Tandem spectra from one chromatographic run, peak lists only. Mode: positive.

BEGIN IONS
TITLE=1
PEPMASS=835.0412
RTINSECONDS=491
227.200 999
832.565 439
835.039 337
833.067 324
228.205 119
255.232 83
177.111 75
283.259 51
133.087 50
271.226 42
832.787 38
199.169 37
831.579 35
END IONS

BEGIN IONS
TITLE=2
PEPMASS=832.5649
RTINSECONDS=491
227.201 999
832.564 721
228.205 390
255.231 184
735.527 91
736.525 82
133.088 75
287.147 68
830.552 64
183.177 61
199.167 55
829.556 55
221.139 53
229.205 53
401.213 52
831.050 52
525.274 50
331.178 46
END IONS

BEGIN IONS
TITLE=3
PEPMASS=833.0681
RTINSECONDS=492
227.201 999
833.062 681
735.518 198
255.231 137
133.086 109
228.204 96
815.475 93
736.532 91
831.561 89
171.141 73
831.515 73
288.146 70
816.492 70
199.169 64
243.130 64
481.261 62
794.004 62
225.110 61
END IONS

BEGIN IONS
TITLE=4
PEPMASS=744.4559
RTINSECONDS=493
647.470 999
648.473 344
629.460 130
649.476 110
227.201 106
233.173 54
173.151 36
298.737 36
END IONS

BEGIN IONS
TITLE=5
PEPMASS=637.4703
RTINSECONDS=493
559.418 999
637.466 544
560.422 417
554.467 331
133.087 146
555.461 117
635.486 110
635.415 108
121.102 101
177.109 79
628.936 79
634.487 79
199.173 77
178.113 60
227.203 60
317.178 57
169.056 55
330.252 55
END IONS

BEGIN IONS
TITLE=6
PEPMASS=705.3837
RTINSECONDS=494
705.383 999
585.434 167
586.440 50
625.480 25
239.087 20
309.127 19
603.445 18
587.443 16
605.456 15
703.491 13
142.939 13
604.451 13
227.201 12
361.267 12
287.146 12
601.431 12
625.424 12
541.402 11
END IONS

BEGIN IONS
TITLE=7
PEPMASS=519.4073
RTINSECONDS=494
510.893 999
519.404 624
513.370 560
173.154 432
311.296 370
511.393 309
511.898 263
231.198 185
115.111 164
117.092 157
505.417 138
513.869 130
233.177 95
243.177 95
175.134 93
241.196 93
272.200 93
270.217 90
END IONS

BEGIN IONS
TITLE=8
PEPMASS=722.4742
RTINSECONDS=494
642.512 999
643.518 401
227.200 230
647.471 168
644.519 152
625.486 95
626.498 73
647.024 73
716.467 73
647.597 70
211.085 65
219.083 65
645.536 65
719.536 62
278.063 60
550.219 60
145.133 57
191.107 57
END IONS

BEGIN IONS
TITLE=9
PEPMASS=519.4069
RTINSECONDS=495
510.893 999
519.404 701
511.393 532
513.369 329
173.153 310
513.874 236
511.894 223
115.112 196
231.198 155
233.174 95
175.131 93
301.220 82
298.741 77
272.199 76
241.202 75
347.282 64
117.092 63
243.176 63
END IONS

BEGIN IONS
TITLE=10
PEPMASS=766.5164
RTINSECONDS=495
227.200 999
766.525 608
228.202 245
686.534 238
133.085 192
687.557 149
691.496 110
758.512 89
463.258 87
255.230 85
289.166 85
200.170 73
420.250 71
688.526 71
399.274 66
332.177 64
365.144 64
113.063 59
END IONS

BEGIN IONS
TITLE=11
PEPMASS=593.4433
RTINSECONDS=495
593.442 999
584.927 193
585.440 162
458.782 123
133.086 109
591.892 100
290.215 92
124.080 89
99.044 87
215.136 75
591.319 75
141.116 70
323.222 70
586.417 70
467.792 67
123.046 64
146.100 64
155.097 64
END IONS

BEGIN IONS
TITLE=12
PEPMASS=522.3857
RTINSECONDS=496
522.387 999
510.894 675
511.393 547
173.154 536
513.372 473
513.870 472
519.405 404
519.910 404
511.897 237
115.112 205
243.175 199
117.091 177
214.155 171
520.410 171
514.370 161
231.197 130
269.719 125
512.395 122
END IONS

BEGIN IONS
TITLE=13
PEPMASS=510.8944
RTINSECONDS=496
510.893 999
173.154 829
508.399 614
231.195 410
115.112 390
233.175 325
269.719 289
175.131 282
214.156 255
117.092 249
327.759 172
289.237 170
241.201 157
232.194 150
405.321 139
243.178 134
251.186 134
299.241 134
END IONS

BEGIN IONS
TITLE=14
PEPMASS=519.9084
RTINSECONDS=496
510.893 999
511.394 739
513.369 598
519.908 581
173.154 557
115.112 290
513.872 277
511.893 225
269.720 189
231.194 171
117.091 155
327.759 126
514.371 123
243.176 117
298.740 108
270.223 97
174.157 95
272.197 80
END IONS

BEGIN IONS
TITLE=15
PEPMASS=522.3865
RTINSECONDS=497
522.385 999
511.393 722
513.369 674
510.891 640
519.404 526
173.154 524
519.908 444
513.872 341
115.112 322
231.195 258
511.893 241
117.092 223
243.176 201
520.410 185
269.720 175
272.196 152
289.238 145
175.131 140
END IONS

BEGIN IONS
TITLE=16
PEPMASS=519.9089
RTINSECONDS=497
510.893 999
511.395 770
173.154 494
519.908 492
513.369 470
511.898 305
513.873 300
231.195 215
298.741 206
115.112 195
269.718 190
233.174 161
117.091 152
175.132 115
289.236 106
512.398 106
514.370 99
243.175 83
END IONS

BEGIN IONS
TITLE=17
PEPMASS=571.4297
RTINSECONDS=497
571.431 999
568.426 199
569.436 178
563.415 142
565.397 139
276.157 100
102.064 96
124.064 89
552.516 89
307.184 85
346.918 82
434.330 82
446.421 82
543.408 82
513.349 78
538.885 78
567.913 78
99.079 75
END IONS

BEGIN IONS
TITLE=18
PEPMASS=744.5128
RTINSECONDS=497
227.202 999
744.506 689
255.230 266
648.477 242
228.204 196
647.469 193
742.558 175
735.997 143
736.495 137
131.068 111
741.476 99
649.497 91
742.673 88
385.239 79
405.341 73
715.116 73
98.071 70
269.135 70
END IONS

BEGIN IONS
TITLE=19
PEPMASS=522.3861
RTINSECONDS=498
522.384 999
173.154 746
510.892 615
513.369 573
511.394 469
519.905 452
513.872 373
519.406 360
115.111 347
511.894 286
231.196 268
520.406 203
214.155 178
272.198 170
301.217 141
514.372 137
243.175 125
269.719 125
END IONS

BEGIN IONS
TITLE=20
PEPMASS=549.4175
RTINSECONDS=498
549.416 999
540.905 392
541.408 339
543.384 175
133.085 155
227.126 138
341.307 129
227.198 88
177.115 85
541.954 85
512.390 83
541.892 83
540.495 78
246.144 76
543.890 74
223.136 65
518.623 65
147.046 60
END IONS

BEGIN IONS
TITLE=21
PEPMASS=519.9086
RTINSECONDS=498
510.891 999
511.395 509
173.154 465
519.906 404
513.370 402
513.870 367
511.893 265
115.111 207
231.195 203
298.740 173
243.178 169
117.091 154
233.177 120
269.718 112
214.155 109
272.196 105
330.239 91
174.158 88
END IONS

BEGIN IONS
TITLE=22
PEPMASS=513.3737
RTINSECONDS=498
173.154 999
231.195 637
233.176 620
115.111 583
117.091 456
289.238 329
175.133 245
185.134 215
174.155 208
214.154 201
290.236 164
349.257 161
371.239 161
405.322 151
157.121 134
189.106 131
269.722 131
159.139 127
END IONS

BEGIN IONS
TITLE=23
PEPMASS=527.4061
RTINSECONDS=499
524.863 999
527.403 917
524.361 627
518.889 566
519.391 493
525.363 317
521.865 204
133.087 183
519.892 180
522.375 174
227.126 143
525.236 134
493.382 128
525.867 125
102.066 122
521.372 122
177.112 116
393.253 113
END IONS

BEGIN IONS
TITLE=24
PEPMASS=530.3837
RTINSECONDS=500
527.401 999
527.903 942
528.403 723
530.380 666
133.085 609
519.388 609
518.891 553
521.358 418
177.110 333
511.405 283
109.103 262
339.295 255
519.890 241
525.295 234
262.194 220
521.874 220
493.386 213
341.334 198
END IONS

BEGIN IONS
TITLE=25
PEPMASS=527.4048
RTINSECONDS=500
527.404 999
518.890 838
524.860 750
519.391 485
524.362 448
133.088 340
525.361 340
521.363 286
493.387 240
229.145 203
521.868 195
519.896 182
525.866 178
525.314 170
525.506 153
141.115 149
265.166 129
495.364 120
END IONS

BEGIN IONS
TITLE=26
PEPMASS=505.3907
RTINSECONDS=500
505.388 999
496.875 903
497.378 382
497.875 346
499.858 247
499.353 175
133.087 167
371.230 167
500.856 163
115.110 147
117.091 127
173.151 123
174.159 119
369.818 115
373.236 115
137.099 111
485.809 111
232.123 107
END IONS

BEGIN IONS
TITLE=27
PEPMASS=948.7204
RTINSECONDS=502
948.717 999
946.700 68
945.593 64
945.853 55
219.180 53
937.093 50
946.116 50
174.158 48
184.895 48
263.140 48
531.315 48
531.374 48
932.682 48
141.113 46
253.089 46
337.291 46
341.327 46
365.100 46
END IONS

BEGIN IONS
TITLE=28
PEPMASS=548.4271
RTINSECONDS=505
548.426 999
540.416 506
539.912 489
173.153 370
540.923 296
298.739 210
542.395 201
269.724 185
272.197 177
291.212 169
115.106 148
429.282 144
542.893 132
546.330 132
233.176 127
463.354 127
543.402 127
231.191 119
END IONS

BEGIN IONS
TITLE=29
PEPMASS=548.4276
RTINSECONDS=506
548.428 999
539.911 588
540.415 453
542.390 343
173.154 307
540.913 195
231.197 177
542.896 169
117.091 141
115.112 106
289.239 98
298.739 90
269.722 78
243.179 76
541.414 69
203.163 56
272.199 55
327.756 54
END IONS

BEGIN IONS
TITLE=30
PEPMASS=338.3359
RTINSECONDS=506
321.312 999
303.305 749
153.123 431
178.172 420
191.180 409
322.316 352
135.116 329
128.105 318
276.699 306
111.121 272
163.152 261
177.175 261
282.293 261
166.132 250
167.138 250
198.180 250
304.314 250
109.106 238
END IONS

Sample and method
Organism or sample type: Homo sapiens
Mass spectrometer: maXis
Material: skin swab
Study: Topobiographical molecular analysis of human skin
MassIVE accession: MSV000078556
